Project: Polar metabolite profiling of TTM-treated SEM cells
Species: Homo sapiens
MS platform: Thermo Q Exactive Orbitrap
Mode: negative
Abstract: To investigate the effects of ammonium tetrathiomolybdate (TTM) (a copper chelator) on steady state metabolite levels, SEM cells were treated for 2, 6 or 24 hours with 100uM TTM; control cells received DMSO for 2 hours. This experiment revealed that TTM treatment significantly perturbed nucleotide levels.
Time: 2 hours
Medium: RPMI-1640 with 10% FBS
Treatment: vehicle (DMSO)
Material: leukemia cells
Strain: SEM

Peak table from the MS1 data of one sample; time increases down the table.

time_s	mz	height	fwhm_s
1133	408.854	9.5e5	13
1133	167.004	8.2e5	5
1133	840.703	5.6e5	10
1133	734.736	4.6e5	10
1133	640.780	3.9e5	9
1133	198.990	3.4e5	6
1133	946.667	3.3e5	8
1133	567.801	3.2e5	9
1133	356.998	3.2e5	26
1133	123.999	2.4e5	6
1133	587.796	2.1e5	8
1133	754.733	2.1e5	7
1134	116.959	3.8e6	6
1134	456.834	2.0e6	16
1134	522.805	1.4e6	14
1134	628.771	8.5e5	12
1134	562.799	7.0e5	14
1134	701.750	2.7e5	9
1135	681.754	2.2e5	7
1136	363.859	3.8e5	14
1136	359.870	3.3e5	19
1137	139.975	2.4e6	7
1137	750.712	3.4e5	10
1137	383.856	3.2e5	10
1137	856.676	2.6e5	12
1137	656.754	2.1e5	8
1139	293.898	5.6e5	17
1139	285.932	3.1e5	20
1139	286.916	2.9e5	22
1139	697.728	2.4e5	5
1139	312.892	2.2e5	13
1140	432.815	2.7e6	21
1140	472.808	1.2e6	22
1140	246.903	1.0e6	21
1140	538.779	8.5e5	16
1140	284.898	8.2e5	21
1140	288.895	5.8e5	21
1140	578.772	4.6e5	14
1141	644.745	5.2e5	13
1141	272.900	3.3e5	20
1141	206.928	3.0e5	23
1141	220.944	3.0e5	19
1141	872.650	2.9e5	13
1141	371.846	2.5e5	20
1141	766.686	2.3e5	16
1141	166.936	2.0e5	26
1142	366.844	3.2e6	21
1142	554.754	6.1e5	25
1142	161.957	6.0e5	21
1142	424.828	3.9e5	27
1142	253.905	3.7e5	22
1142	269.879	2.4e5	19
1142	375.844	2.2e5	21
1143	95.986	3.2e6	25
1143	200.942	1.2e6	25
1143	328.849	6.8e5	20
1143	156.952	6.6e5	23
1143	187.934	4.4e5	23
1143	434.813	4.2e5	18
1143	97.984	3.2e5	21
1144	335.016	6.0e5	14
1144	660.719	3.7e5	27
1144	344.823	3.7e5	19
1144	119.001	3.3e5	22
1144	532.771	2.2e5	16
1144	782.659	2.1e5	26
1146	342.825	1.9e6	19
1146	448.789	1.4e6	19
1146	198.905	1.2e6	21
1146	118.957	7.1e5	27
1146	180.932	7.0e5	22
1146	184.929	4.6e5	22
1146	304.869	4.4e5	20
1146	245.909	3.4e5	21
1146	278.851	3.3e5	16
1146	320.843	2.4e5	18
1147	382.818	1.4e6	19
1147	236.861	1.3e6	19
1147	594.746	2.9e5	25
1147	238.859	2.8e5	19
1147	450.787	2.8e5	20
1147	676.695	2.5e5	26
1148	488.781	7.4e5	20
1148	109.040	5.1e5	6
1148	106.041	4.5e5	7
1148	570.728	3.8e5	20
1148	504.755	3.1e5	18
1148	83.025	2.4e5	11
1149	72.970	1.6e6	28
1149	276.853	1.5e6	18
1149	194.908	1.0e6	19
1149	154.915	5.8e5	21
1149	464.763	4.7e5	18
1149	398.791	4.1e5	15
1149	358.799	3.7e5	15
1149	141.973	3.3e5	27
1149	309.872	2.6e5	15
1150	135.030	2.6e6	12
1151	440.802	2.4e5	27
1157	135.030	2.6e6	11
1167	135.030	2.5e6	5
1168	106.041	2.3e5	10
1177	167.004	2.4e5	7
1179	335.016	1.2e6	16
1186	153.997	2.3e6	12
1187	135.030	3.2e6	8
1187	335.016	1.1e6	12
